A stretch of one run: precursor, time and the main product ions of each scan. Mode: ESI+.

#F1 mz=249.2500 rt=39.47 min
m=118.034 i=27, m=132.115 i=100, m=231.103 i=12

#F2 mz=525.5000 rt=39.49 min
m=255.228 i=8, m=268.302 i=7, m=296.289 i=9, m=297.190 i=7, m=309.298 i=4, m=381.270 i=5, m=393.388 i=5, m=402.281 i=5, m=407.232 i=5, m=437.345 i=5, m=439.319 i=4, m=440.118 i=5, m=441.060 i=11, m=449.408 i=4, m=451.204 i=4, m=463.313 i=4, m=465.297 i=19, m=466.535 i=12, m=467.498 i=17, m=469.288 i=16, m=480.774 i=11, m=489.366 i=17, m=490.281 i=5, m=491.259 i=5, m=507.276 i=100, m=508.285 i=46, m=509.052 i=37, m=516.790 i=4

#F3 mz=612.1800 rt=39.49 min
m=149.045 i=24, m=151.041 i=5, m=167.055 i=8, m=221.084 i=26, m=222.085 i=7, m=223.080 i=13, m=239.094 i=19, m=240.095 i=6, m=241.091 i=9, m=281.051 i=9, m=283.047 i=9, m=285.009 i=29, m=286.009 i=13, m=287.006 i=22, m=299.061 i=21, m=300.062 i=9, m=301.058 i=16, m=344.974 i=4, m=346.974 i=6, m=355.069 i=59, m=356.070 i=34, m=357.067 i=100, m=400.983 i=4, m=402.982 i=14, m=417.033 i=12, m=420.993 i=10

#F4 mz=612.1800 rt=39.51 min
m=282.081 i=4, m=283.075 i=4, m=355.039 i=53, m=356.047 i=45, m=357.036 i=100, m=373.044 i=7, m=579.099 i=11, m=593.491 i=5, m=594.488 i=11, m=595.368 i=15

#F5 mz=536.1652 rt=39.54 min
m=149.045 i=49, m=167.055 i=15, m=221.084 i=10, m=223.063 i=10, m=239.094 i=7, m=281.051 i=55, m=299.061 i=100, m=341.017 i=8, m=344.976 i=19, m=359.028 i=16, m=415.036 i=45

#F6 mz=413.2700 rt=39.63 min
m=231.165 i=6, m=245.271 i=8, m=253.190 i=7, m=255.238 i=18, m=263.230 i=7, m=269.245 i=18, m=273.181 i=14, m=279.287 i=17, m=281.179 i=7, m=295.329 i=8, m=301.169 i=77, m=302.136 i=11, m=313.209 i=13, m=325.284 i=7, m=329.273 i=7, m=335.221 i=7, m=339.157 i=10, m=340.346 i=16, m=341.368 i=8, m=353.410 i=20, m=355.406 i=9, m=357.303 i=25, m=367.344 i=6, m=369.286 i=7, m=385.396 i=8, m=394.462 i=33, m=395.356 i=100, m=396.352 i=26

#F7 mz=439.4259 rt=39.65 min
m=100.070 i=5, m=155.133 i=5, m=156.070 i=49, m=183.197 i=22, m=219.132 i=4, m=239.084 i=5, m=284.325 i=12, m=309.184 i=4, m=313.212 i=5, m=323.285 i=7, m=337.220 i=8, m=339.202 i=5, m=341.402 i=5, m=354.239 i=5, m=355.011 i=5, m=365.379 i=22, m=366.329 i=6, m=379.302 i=43, m=380.378 i=18, m=381.437 i=6, m=383.225 i=17, m=393.365 i=9, m=394.729 i=6, m=403.250 i=12, m=409.351 i=5, m=411.462 i=8, m=421.326 i=100, m=422.421 i=18

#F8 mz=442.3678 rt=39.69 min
m=131.114 i=7, m=313.250 i=32, m=329.364 i=5, m=330.218 i=12, m=357.177 i=22, m=358.333 i=4, m=368.672 i=24, m=369.295 i=100, m=382.377 i=6, m=384.407 i=5, m=424.421 i=39, m=425.336 i=23

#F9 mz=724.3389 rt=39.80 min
m=390.413 i=7, m=524.494 i=6, m=581.572 i=6, m=591.554 i=6, m=599.697 i=52, m=600.576 i=29, m=603.641 i=9, m=617.354 i=6, m=625.596 i=50, m=626.611 i=31, m=630.644 i=20, m=631.982 i=6, m=637.566 i=22, m=639.446 i=18, m=650.648 i=9, m=661.368 i=7, m=664.628 i=12, m=665.621 i=10, m=666.442 i=19, m=667.662 i=10, m=680.790 i=9, m=681.660 i=25, m=688.452 i=8, m=689.568 i=11, m=691.603 i=8, m=705.534 i=22, m=706.548 i=100, m=707.541 i=42

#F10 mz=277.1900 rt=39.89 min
m=91.093 i=17, m=105.099 i=32, m=117.091 i=75, m=119.041 i=18, m=129.053 i=18, m=131.070 i=52, m=132.131 i=20, m=133.045 i=27, m=145.140 i=9, m=146.114 i=46, m=147.123 i=71, m=159.085 i=5, m=161.116 i=100, m=173.157 i=93, m=179.210 i=4, m=183.225 i=6, m=185.107 i=45, m=193.096 i=63, m=199.141 i=89, m=199.873 i=5, m=203.142 i=14, m=207.129 i=58, m=219.198 i=5, m=221.227 i=18, m=231.262 i=7, m=249.297 i=5, m=259.207 i=32, m=260.102 i=4

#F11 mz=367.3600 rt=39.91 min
m=111.110 i=7, m=123.122 i=11, m=125.153 i=8, m=137.128 i=6, m=149.183 i=9, m=163.059 i=5, m=167.176 i=6, m=177.153 i=7, m=191.165 i=14, m=255.300 i=4, m=293.318 i=4, m=307.190 i=9, m=309.256 i=9, m=311.315 i=11, m=331.377 i=33, m=349.361 i=100, m=350.410 i=10

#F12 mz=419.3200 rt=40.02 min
m=127.075 i=42, m=135.126 i=5, m=149.083 i=5, m=167.036 i=8, m=193.153 i=5, m=221.096 i=14, m=237.250 i=5, m=265.296 i=12, m=271.176 i=4, m=275.019 i=51, m=279.198 i=11, m=291.270 i=5, m=292.333 i=6, m=293.244 i=46, m=297.213 i=22, m=307.264 i=6, m=321.367 i=5, m=335.273 i=8, m=359.258 i=5, m=361.365 i=11, m=362.268 i=9, m=363.312 i=15, m=375.426 i=5, m=377.354 i=5, m=383.307 i=11, m=384.248 i=6, m=401.324 i=100, m=402.348 i=31

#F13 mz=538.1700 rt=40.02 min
m=149.045 i=74, m=150.044 i=7, m=151.041 i=21, m=167.055 i=23, m=169.052 i=5, m=221.084 i=13, m=223.065 i=10, m=225.058 i=5, m=239.094 i=6, m=281.050 i=44, m=282.051 i=19, m=283.048 i=53, m=299.061 i=84, m=300.062 i=37, m=301.058 i=100, m=328.962 i=5, m=343.015 i=9, m=344.975 i=9, m=345.978 i=8, m=346.973 i=25, m=359.028 i=7, m=360.027 i=5, m=361.024 i=19, m=415.036 i=9, m=416.037 i=10, m=417.034 i=67

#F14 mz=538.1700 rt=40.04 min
m=280.976 i=6, m=282.007 i=5, m=283.007 i=11, m=505.201 i=35, m=521.113 i=100

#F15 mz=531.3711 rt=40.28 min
m=123.052 i=6, m=177.130 i=7, m=237.111 i=7, m=363.369 i=6, m=371.295 i=9, m=386.377 i=6, m=387.276 i=7, m=401.232 i=7, m=413.395 i=6, m=414.504 i=6, m=419.344 i=9, m=427.329 i=10, m=443.410 i=8, m=455.329 i=7, m=457.401 i=14, m=471.425 i=23, m=472.808 i=6, m=473.427 i=23, m=475.435 i=46, m=486.457 i=9, m=487.478 i=8, m=489.465 i=11, m=495.302 i=8, m=496.421 i=12, m=512.691 i=15, m=513.476 i=100, m=514.462 i=25, m=522.651 i=23

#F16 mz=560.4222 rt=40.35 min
m=246.086 i=5, m=311.276 i=5, m=421.403 i=5, m=441.398 i=11, m=442.287 i=15, m=458.482 i=6, m=473.300 i=60, m=474.120 i=5, m=475.342 i=15, m=486.350 i=5, m=497.511 i=6, m=498.314 i=6, m=499.263 i=9, m=500.294 i=14, m=501.236 i=5, m=502.303 i=27, m=503.290 i=9, m=504.312 i=19, m=514.542 i=12, m=516.449 i=6, m=517.352 i=6, m=518.330 i=9, m=523.573 i=6, m=524.468 i=15, m=525.431 i=18, m=541.450 i=28, m=542.390 i=100, m=543.366 i=81

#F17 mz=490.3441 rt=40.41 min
m=165.017 i=5, m=250.773 i=5, m=329.178 i=5, m=371.141 i=8, m=377.328 i=8, m=378.255 i=6, m=379.394 i=5, m=385.311 i=5, m=401.426 i=5, m=402.198 i=9, m=403.191 i=5, m=405.215 i=19, m=414.287 i=7, m=416.339 i=6, m=426.933 i=12, m=430.256 i=33, m=431.424 i=10, m=433.040 i=6, m=434.155 i=8, m=444.542 i=16, m=445.955 i=11, m=454.459 i=10, m=455.295 i=23, m=458.267 i=8, m=471.766 i=15, m=472.471 i=100, m=473.407 i=79, m=481.474 i=20

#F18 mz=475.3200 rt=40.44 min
m=361.190 i=7, m=362.195 i=59, m=363.198 i=90, m=418.258 i=27, m=419.261 i=100, m=475.323 i=35

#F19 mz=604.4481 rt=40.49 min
m=132.059 i=90, m=132.997 i=10, m=266.276 i=12, m=341.352 i=8, m=366.203 i=10, m=382.353 i=12, m=387.388 i=9, m=401.240 i=29, m=473.551 i=14, m=477.807 i=8, m=484.408 i=9, m=492.380 i=25, m=493.482 i=11, m=506.347 i=8, m=516.776 i=9, m=519.437 i=12, m=520.428 i=14, m=530.278 i=11, m=531.251 i=10, m=542.593 i=15, m=544.233 i=28, m=546.508 i=20, m=548.347 i=12, m=551.537 i=9, m=568.453 i=31, m=569.494 i=23, m=586.414 i=83, m=587.465 i=100

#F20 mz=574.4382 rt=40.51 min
m=238.301 i=8, m=311.159 i=15, m=313.287 i=8, m=380.202 i=9, m=414.967 i=10, m=462.461 i=9, m=472.286 i=8, m=473.435 i=23, m=480.379 i=8, m=489.137 i=32, m=490.075 i=18, m=498.413 i=8, m=500.296 i=10, m=513.210 i=16, m=514.652 i=21, m=515.541 i=18, m=516.407 i=72, m=518.398 i=26, m=519.282 i=15, m=528.663 i=18, m=529.649 i=15, m=530.358 i=8, m=531.887 i=11, m=539.433 i=20, m=542.500 i=14, m=555.669 i=49, m=556.455 i=100, m=557.429 i=49

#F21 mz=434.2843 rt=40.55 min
m=105.027 i=22, m=233.164 i=10, m=235.150 i=24, m=311.227 i=100, m=322.990 i=5, m=416.394 i=10, m=417.280 i=7

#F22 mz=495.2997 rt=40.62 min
m=209.160 i=5, m=308.332 i=16, m=309.352 i=6, m=324.106 i=5, m=335.168 i=5, m=364.984 i=6, m=407.441 i=7, m=409.960 i=7, m=413.420 i=7, m=419.395 i=7, m=421.465 i=5, m=423.381 i=5, m=432.408 i=7, m=435.473 i=28, m=436.378 i=7, m=437.398 i=16, m=439.238 i=12, m=439.916 i=7, m=448.652 i=7, m=449.327 i=8, m=451.368 i=5, m=452.159 i=5, m=453.462 i=8, m=458.699 i=6, m=461.391 i=5, m=476.559 i=26, m=477.388 i=100, m=478.452 i=17

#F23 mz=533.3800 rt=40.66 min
m=309.311 i=5, m=418.319 i=6, m=445.516 i=6, m=459.509 i=9, m=473.418 i=88, m=474.370 i=100, m=475.441 i=20, m=477.426 i=9, m=491.527 i=5, m=497.373 i=8, m=498.439 i=5, m=501.262 i=4, m=514.817 i=17, m=515.506 i=76, m=516.501 i=9

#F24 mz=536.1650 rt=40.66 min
m=149.045 i=60, m=167.055 i=19, m=221.084 i=10, m=223.063 i=8, m=225.042 i=8, m=239.094 i=8, m=281.051 i=55, m=299.061 i=100, m=326.965 i=7, m=341.017 i=5, m=344.976 i=34, m=359.028 i=14, m=415.035 i=17

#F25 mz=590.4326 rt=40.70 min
m=277.199 i=6, m=280.213 i=10, m=311.302 i=6, m=387.143 i=7, m=395.250 i=6, m=396.326 i=6, m=401.189 i=5, m=474.075 i=4, m=505.474 i=7, m=530.442 i=5, m=532.384 i=4, m=534.026 i=4, m=554.434 i=5, m=555.253 i=4, m=572.448 i=32, m=573.452 i=100

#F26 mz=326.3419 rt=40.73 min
m=97.121 i=9, m=111.138 i=10, m=112.138 i=9, m=125.157 i=9, m=126.097 i=8, m=266.269 i=8, m=270.299 i=4, m=280.207 i=9, m=290.309 i=36, m=291.364 i=8, m=308.348 i=100, m=309.328 i=16

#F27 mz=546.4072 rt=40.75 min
m=461.262 i=5, m=473.330 i=77, m=476.354 i=5, m=486.366 i=6, m=488.425 i=9, m=489.349 i=5, m=490.332 i=19, m=502.347 i=5, m=511.341 i=10, m=528.384 i=37, m=529.429 i=100

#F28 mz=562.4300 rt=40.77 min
m=340.033 i=7, m=357.144 i=5, m=362.142 i=13, m=363.097 i=8, m=426.914 i=5, m=448.438 i=6, m=456.375 i=6, m=458.317 i=4, m=461.472 i=5, m=473.322 i=6, m=474.470 i=14, m=475.288 i=11, m=476.525 i=10, m=477.267 i=15, m=488.420 i=5, m=489.342 i=5, m=500.703 i=7, m=501.929 i=9, m=503.748 i=16, m=504.494 i=21, m=505.396 i=11, m=506.324 i=8, m=518.467 i=6, m=526.382 i=11, m=527.383 i=15, m=543.506 i=17, m=544.445 i=100, m=545.379 i=50

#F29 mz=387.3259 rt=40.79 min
m=173.065 i=7, m=201.087 i=100, m=219.202 i=10, m=325.307 i=4, m=326.389 i=8, m=331.259 i=8, m=369.282 i=18, m=370.355 i=89

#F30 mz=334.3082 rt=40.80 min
m=93.051 i=3, m=95.085 i=5, m=106.929 i=3, m=109.101 i=6, m=123.117 i=4, m=123.934 i=3, m=192.145 i=3, m=263.132 i=4, m=316.190 i=5, m=316.222 i=3, m=321.255 i=2, m=323.704 i=3, m=334.309 i=100

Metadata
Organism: Homo sapiens
Instrument: LTQ Orbitrap Velos
This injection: material: primary human airway epithelial cells; treatment: mock infection; time: 48 h; extract: MPLEx chloroform/methanol, lipid phase; method: lipidomics, positive mode, LC-MS/MS, LTQ Orbitrap Velos
Dataset: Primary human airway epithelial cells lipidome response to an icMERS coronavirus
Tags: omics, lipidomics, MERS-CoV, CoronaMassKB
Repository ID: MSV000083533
